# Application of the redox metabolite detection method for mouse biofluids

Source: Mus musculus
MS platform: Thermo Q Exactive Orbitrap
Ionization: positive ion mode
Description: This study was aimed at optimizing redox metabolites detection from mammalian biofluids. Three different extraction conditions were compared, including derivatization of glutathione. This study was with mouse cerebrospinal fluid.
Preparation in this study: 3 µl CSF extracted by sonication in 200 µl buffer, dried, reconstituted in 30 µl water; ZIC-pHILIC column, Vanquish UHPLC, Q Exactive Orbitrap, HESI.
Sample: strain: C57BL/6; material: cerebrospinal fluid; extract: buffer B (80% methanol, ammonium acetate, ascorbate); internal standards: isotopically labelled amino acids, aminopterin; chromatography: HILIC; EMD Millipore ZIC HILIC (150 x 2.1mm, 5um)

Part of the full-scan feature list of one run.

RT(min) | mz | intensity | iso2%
19.51 | 824.765 | 5.6e4 | -
19.51 | 557.246 | 5.6e4 | -
19.51 | 261.130 | 4.0e4 | -
19.51 | 685.201 | 2.9e4 | -
19.51 | 299.182 | 2.5e4 | -
19.51 | 180.110 | 2.4e4 | -
19.53 | 519.839 | 6.2e4 | -
19.53 | 919.737 | 3.5e4 | -
19.53 | 846.746 | 3.5e4 | -
19.53 | 236.113 | 3.1e4 | -
19.53 | 554.813 | 3.1e4 | -
19.53 | 448.849 | 2.8e4 | -
19.53 | 252.025 | 2.6e4 | -
19.53 | 159.065 | 2.1e4 | -
19.56 | 696.819 | 6.4e4 | -
19.56 | 749.801 | 6.1e4 | -
19.56 | 685.827 | 5.3e4 | -
19.56 | 837.727 | 5.0e4 | -
19.56 | 477.845 | 3.7e4 | -
19.56 | 128.993 | 3.7e4 | -
19.56 | 128.944 | 3.1e4 | -
19.58 | 561.828 | 8.0e4 | -
19.58 | 707.810 | 7.7e4 | -
19.58 | 236.921 | 7.3e4 | -
19.58 | 791.792 | 7.1e4 | -
19.58 | 762.765 | 7.1e4 | -
19.58 | 645.810 | 6.6e4 | -
19.58 | 864.783 | 6.4e4 | -
19.58 | 802.783 | 6.0e4 | -
19.58 | 550.837 | 5.9e4 | -
19.58 | 784.742 | 4.3e4 | -
19.58 | 866.756 | 4.2e4 | -
19.58 | 753.745 | 4.2e4 | -
19.58 | 773.755 | 3.8e4 | -
19.58 | 342.886 | 3.4e4 | -
19.58 | 129.138 | 2.5e4 | -
19.58 | 774.743 | 2.3e4 | -
19.58 | 868.729 | 2.2e4 | -
19.61 | 425.287 | 8.7e4 | -
19.61 | 906.775 | 8.0e4 | -
19.61 | 813.774 | 7.2e4 | -
19.61 | 273.167 | 6.8e4 | -
19.61 | 166.975 | 6.2e4 | -
19.61 | 928.757 | 6.1e4 | -
19.61 | 128.914 | 5.4e4 | -
19.61 | 296.051 | 4.1e4 | -
19.61 | 173.078 | 3.8e4 | -
19.61 | 519.823 | 3.7e4 | -
19.61 | 256.058 | 3.7e4 | -
19.61 | 312.907 | 3.6e4 | -
19.61 | 128.961 | 3.5e4 | -
19.61 | 117.102 | 3.4e4 | -
19.61 | 806.728 | 3.1e4 | -
19.61 | 899.727 | 3.1e4 | -
19.61 | 319.903 | 3.0e4 | -
19.61 | 170.950 | 2.9e4 | -
19.61 | 274.935 | 2.6e4 | -
19.61 | 128.969 | 2.5e4 | -
19.61 | 126.103 | 2.5e4 | -
19.61 | 251.046 | 1.8e4 | -
19.63 | 687.800 | 7.3e4 | -
19.63 | 740.784 | 6.9e4 | -
19.63 | 751.773 | 6.0e4 | -
19.63 | 835.755 | 5.8e4 | -
19.63 | 488.838 | 5.1e4 | -
19.63 | 877.746 | 3.8e4 | -
19.63 | 901.700 | 3.2e4 | -
19.63 | 912.692 | 3.1e4 | -
19.63 | 939.746 | 3.0e4 | -
19.63 | 358.918 | 2.8e4 | -
19.63 | 816.247 | 2.3e4 | -
19.63 | 251.070 | 2.2e4 | -
19.66 | 718.801 | 8.7e4 | -
19.66 | 581.837 | 8.2e4 | -
19.66 | 594.801 | 8.2e4 | -
19.66 | 855.764 | 8.0e4 | -
19.66 | 526.883 | 7.8e4 | -
19.66 | 667.792 | 7.7e4 | -
19.66 | 583.810 | 7.7e4 | -
19.66 | 729.792 | 7.5e4 | -
19.66 | 656.802 | 7.3e4 | -
19.66 | 848.718 | 6.8e4 | -
19.66 | 466.841 | 6.5e4 | -
19.66 | 276.914 | 6.0e4 | -
19.66 | 815.746 | 6.0e4 | -
19.66 | 886.764 | 5.8e4 | -
19.66 | 793.765 | 5.6e4 | -
19.66 | 128.992 | 5.1e4 | -
19.66 | 866.722 | 5.0e4 | -
19.66 | 917.765 | 4.1e4 | -
19.66 | 784.740 | 3.8e4 | -
19.66 | 890.707 | 3.6e4 | -
19.66 | 393.863 | 3.5e4 | -
19.66 | 731.754 | 3.3e4 | -
19.66 | 943.685 | 2.8e4 | -
19.66 | 425.867 | 2.6e4 | -
19.66 | 274.894 | 2.6e4 | -
19.66 | 413.859 | 2.4e4 | -
19.66 | 332.330 | 2.3e4 | -
19.66 | 476.198 | 1.6e4 | -
19.68 | 870.701 | 7.9e4 | -
19.68 | 623.828 | 6.4e4 | -
19.68 | 212.936 | 5.3e4 | -
19.68 | 859.708 | 3.1e4 | -
19.68 | 677.812 | 3.1e4 | -
19.68 | 601.846 | 2.9e4 | -
19.68 | 122.060 | 2.7e4 | -
19.68 | 136.112 | 2.4e4 | -
19.68 | 464.842 | 2.0e4 | -
19.71 | 709.783 | 7.6e4 | -
19.71 | 716.828 | 6.7e4 | -
19.71 | 128.915 | 4.7e4 | -
19.71 | 445.119 | 3.2e4 | -
19.71 | 115.112 | 2.4e4 | -
19.73 | 822.792 | 8.4e4 | -
19.73 | 833.784 | 7.7e4 | -
19.73 | 634.819 | 7.3e4 | -
19.73 | 780.802 | 7.3e4 | -
19.73 | 665.820 | 6.9e4 | -
19.73 | 875.773 | 5.6e4 | -
19.73 | 539.846 | 4.6e4 | -
19.73 | 213.146 | 4.1e4 | -
19.73 | 811.801 | 4.1e4 | -
19.73 | 769.809 | 3.9e4 | -
19.73 | 884.791 | 2.5e4 | -
19.73 | 128.937 | 2.3e4 | -
19.73 | 834.283 | 2.1e4 | -
19.73 | 223.096 | 1.9e4 | -
19.73 | 136.076 | 1.8e4 | -
19.76 | 678.769 | 7.5e4 | -
19.76 | 603.819 | 7.4e4 | -
19.76 | 632.846 | 6.6e4 | -
19.76 | 341.885 | 6.4e4 | -
19.76 | 548.865 | 6.1e4 | -
19.76 | 643.837 | 6.0e4 | -
19.76 | 932.702 | 5.7e4 | -
19.76 | 447.849 | 5.6e4 | -
19.76 | 98.984 | 4.7e4 | -
19.76 | 800.809 | 3.2e4 | -
19.76 | 234.905 | 3.1e4 | -
19.76 | 229.141 | 2.3e4 | -
19.78 | 380.899 | 6.8e4 | -
19.78 | 128.960 | 5.9e4 | -
19.78 | 612.836 | 5.7e4 | -
19.78 | 252.123 | 2.8e4 | -
19.78 | 118.050 | 2.2e4 | -
19.81 | 156.102 | 2.5e4 | -
19.81 | 441.297 | 2.2e4 | -
19.81 | 805.757 | 2.2e4 | -
19.81 | 403.885 | 2.2e4 | -
19.83 | 499.828 | 8.0e4 | -
19.83 | 215.125 | 6.2e4 | -
19.83 | 954.683 | 5.7e4 | -
19.83 | 795.737 | 5.0e4 | -
19.83 | 526.830 | 2.1e4 | -
19.86 | 700.763 | 5.0e4 | -
19.86 | 206.943 | 5.0e4 | -
19.86 | 817.719 | 3.7e4 | -
19.86 | 464.856 | 2.3e4 | -
19.86 | 193.122 | 2.2e4 | -
19.86 | 772.285 | 2.2e4 | -
19.89 | 888.739 | 4.3e4 | -
19.89 | 139.050 | 3.8e4 | -
19.89 | 727.818 | 3.3e4 | -
19.89 | 919.737 | 2.6e4 | -
19.89 | 180.159 | 2.2e4 | -
19.91 | 771.783 | 6.6e4 | -
19.91 | 551.812 | 4.9e4 | -
19.91 | 950.736 | 3.6e4 | -
19.91 | 79.021 | 2.5e4 | -
19.91 | 216.066 | 2.2e4 | -
19.94 | 897.755 | 5.1e4 | -
19.94 | 498.830 | 4.5e4 | -
19.94 | 690.762 | 3.2e4 | -
19.94 | 234.134 | 2.2e4 | -
19.94 | 752.761 | 2.1e4 | -
19.96 | 261.120 | 3.5e4 | -
19.96 | 586.784 | 3.3e4 | -
19.96 | 822.740 | 3.3e4 | -
19.96 | 731.760 | 2.4e4 | -
19.96 | 140.118 | 2.2e4 | -
19.96 | 116.071 | 1.8e4 | -
19.99 | 228.006 | 2.1e4 | -
19.99 | 197.154 | 1.9e4 | -
19.99 | 137.096 | 1.8e4 | -
19.99 | 112.095 | 1.8e4 | -
20.01 | 418.871 | 4.0e4 | -
20.01 | 676.770 | 2.5e4 | -
20.01 | 238.180 | 1.7e4 | -
20.01 | 154.123 | 1.6e4 | -
20.04 | 637.778 | 4.0e4 | -
20.04 | 352.899 | 3.9e4 | -
20.04 | 549.803 | 3.4e4 | -
20.04 | 131.118 | 2.5e4 | -
20.06 | 476.198 | 2.2e4 | -
20.09 | 89.107 | 2.0e4 | -
20.09 | 170.165 | 1.8e4 | -
20.11 | 674.747 | 4.8e4 | -
20.11 | 630.783 | 3.4e4 | -
20.11 | 714.765 | 2.3e4 | -
20.11 | 224.185 | 2.0e4 | -
20.11 | 237.169 | 1.9e4 | -
20.11 | 136.112 | 1.9e4 | -
20.14 | 568.783 | 8.0e4 | -
20.14 | 652.764 | 4.3e4 | -
20.14 | 440.838 | 3.8e4 | -
20.14 | 436.840 | 3.4e4 | -
20.14 | 140.082 | 2.4e4 | -
20.14 | 454.842 | 2.2e4 | -
20.14 | 203.143 | 2.2e4 | -
20.14 | 608.801 | 2.1e4 | -
20.14 | 277.179 | 1.8e4 | -
20.16 | 502.812 | 7.7e4 | -
20.16 | 334.873 | 5.4e4 | -
20.16 | 608.775 | 3.9e4 | -
20.16 | 418.856 | 3.7e4 | -
20.16 | 252.889 | 3.0e4 | -
20.16 | 358.880 | 2.7e4 | -
20.16 | 668.735 | 2.4e4 | -
20.16 | 736.744 | 2.2e4 | -
20.16 | 690.720 | 1.9e4 | -
20.16 | 191.128 | 1.8e4 | -
20.16 | 500.817 | 1.8e4 | -
20.19 | 330.876 | 3.9e4 | -
20.19 | 268.902 | 3.7e4 | -
20.19 | 292.882 | 2.4e4 | -
20.19 | 284.920 | 2.1e4 | -
20.19 | 240.930 | 1.9e4 | -
20.19 | 103.131 | 1.5e4 | -
20.21 | 478.794 | 6.7e4 | -
20.21 | 518.786 | 4.0e4 | -
20.21 | 456.811 | 2.4e4 | -
20.21 | 100.039 | 2.2e4 | -
20.21 | 144.925 | 2.0e4 | -
20.21 | 494.813 | 2.0e4 | -
20.24 | 224.912 | 5.4e4 | -
20.24 | 139.018 | 4.6e4 | -
20.24 | 584.758 | 4.1e4 | -
20.24 | 390.830 | 3.8e4 | -
20.24 | 430.823 | 3.6e4 | -
20.24 | 600.731 | 2.3e4 | -
20.24 | 88.112 | 1.9e4 | -
20.26 | 494.767 | 4.7e4 | -
20.26 | 450.804 | 2.3e4 | -
20.26 | 168.158 | 2.1e4 | -
20.26 | 294.206 | 2.0e4 | -
20.26 | 434.830 | 2.0e4 | -
20.26 | 416.373 | 1.9e4 | -
20.29 | 428.796 | 6.0e4 | -
20.29 | 218.949 | 5.8e4 | -
20.29 | 324.858 | 4.3e4 | -
20.29 | 685.202 | 2.6e4 | -
20.29 | 390.801 | 2.4e4 | -
20.29 | 496.793 | 2.0e4 | -
20.29 | 184.133 | 2.0e4 | -
20.29 | 159.157 | 1.7e4 | -
20.29 | 374.827 | 1.7e4 | -
20.29 | 403.305 | 1.6e4 | -
20.31 | 268.863 | 4.6e4 | -
20.31 | 333.165 | 2.9e4 | -
20.31 | 137.096 | 2.0e4 | -
20.31 | 139.087 | 2.0e4 | -
20.31 | 240.886 | 1.8e4 | -
20.31 | 101.107 | 1.6e4 | -
20.34 | 510.742 | 4.5e4 | -
20.34 | 308.856 | 2.9e4 | -
20.34 | 240.096 | 2.4e4 | -
20.34 | 210.112 | 2.1e4 | -
20.34 | 109.076 | 2.0e4 | -
20.34 | 187.144 | 1.9e4 | -
20.34 | 124.041 | 1.7e4 | -
20.34 | 284.875 | 1.7e4 | -
20.36 | 388.803 | 8.1e4 | -
20.36 | 366.821 | 3.6e4 | -
20.36 | 528.742 | 2.1e4 | -
20.36 | 221.074 | 1.8e4 | -
20.36 | 220.133 | 1.7e4 | -
20.36 | 129.066 | 1.6e4 | -
20.39 | 446.797 | 2.7e4 | -
20.39 | 202.892 | 2.3e4 | -
20.41 | 125.060 | 2.3e4 | -
20.41 | 116.071 | 1.7e4 | -
20.44 | 324.830 | 3.8e4 | -
20.44 | 175.112 | 1.7e4 | -
20.44 | 159.100 | 1.6e4 | -
20.46 | 139.018 | 5.0e4 | -
20.46 | 170.165 | 1.8e4 | -
20.49 | 404.777 | 6.0e4 | -
20.49 | 466.777 | 2.1e4 | -
20.49 | 140.082 | 2.0e4 | -
20.49 | 488.760 | 2.0e4 | -
20.49 | 288.006 | 1.7e4 | -
20.51 | 243.980 | 5.8e4 | -
20.51 | 172.919 | 3.8e4 | -
20.51 | 444.770 | 3.5e4 | -
20.51 | 576.409 | 2.2e4 | -
20.51 | 123.092 | 2.0e4 | -
20.51 | 104.107 | 1.9e4 | -
20.51 | 196.133 | 1.8e4 | -
20.51 | 278.883 | 1.6e4 | -
20.54 | 420.751 | 3.4e4 | -
20.54 | 218.866 | 3.0e4 | -
20.54 | 96.928 | 2.6e4 | -
20.54 | 544.716 | 2.5e4 | -
20.54 | 542.689 | 2.2e4 | -
20.54 | 129.091 | 1.9e4 | -
20.54 | 160.120 | 1.6e4 | -
20.54 | 172.141 | 1.6e4 | -
20.56 | 260.857 | 2.9e4 | -
20.59 | 194.877 | 4.1e4 | -
20.59 | 274.858 | 2.6e4 | -
20.59 | 144.043 | 2.1e4 | -
20.59 | 504.723 | 2.0e4 | -
20.61 | 234.870 | 6.7e4 | -
20.61 | 354.779 | 3.9e4 | -
20.61 | 314.787 | 3.3e4 | -
20.61 | 460.743 | 3.3e4 | -
20.61 | 258.884 | 3.2e4 | -
20.61 | 356.807 | 3.2e4 | -
20.61 | 372.781 | 2.8e4 | -
20.61 | 526.715 | 2.7e4 | -
20.61 | 236.164 | 1.8e4 | -
20.61 | 227.200 | 1.7e4 | -
20.61 | 532.384 | 1.7e4 | -
20.61 | 97.076 | 1.6e4 | -
20.61 | 183.138 | 1.6e4 | -
20.61 | 332.789 | 1.6e4 | -
20.64 | 284.837 | 5.5e4 | -
20.64 | 218.891 | 4.0e4 | -
20.64 | 198.923 | 3.9e4 | -
20.64 | 438.752 | 2.2e4 | -
20.64 | 398.769 | 2.1e4 | -
20.64 | 304.862 | 2.0e4 | -
20.64 | 482.751 | 1.9e4 | -
20.64 | 137.071 | 1.7e4 | -
20.64 | 125.037 | 1.7e4 | -
20.66 | 300.811 | 4.0e4 | -
20.66 | 316.815 | 3.9e4 | -
20.66 | 382.795 | 3.9e4 | -
20.66 | 232.842 | 3.3e4 | -
20.66 | 340.804 | 2.8e4 | -
20.66 | 254.865 | 2.1e4 | -
20.66 | 326.146 | 2.0e4 | -
20.66 | 213.148 | 1.5e4 | -
20.69 | 84.044 | 1.8e4 | -
20.71 | 250.897 | 2.3e4 | -
20.71 | 152.071 | 1.7e4 | -
20.71 | 230.139 | 1.7e4 | -
20.71 | 528.741 | 1.6e4 | -
20.74 | 250.843 | 3.7e4 | -
20.74 | 354.826 | 2.6e4 | -
20.74 | 344.839 | 1.8e4 | -
20.77 | 164.136 | 2.3e4 | -
20.77 | 212.941 | 1.6e4 | -
20.77 | 124.059 | 1.6e4 | -
20.82 | 576.409 | 1.6e4 | -
20.84 | 98.984 | 3.4e4 | -
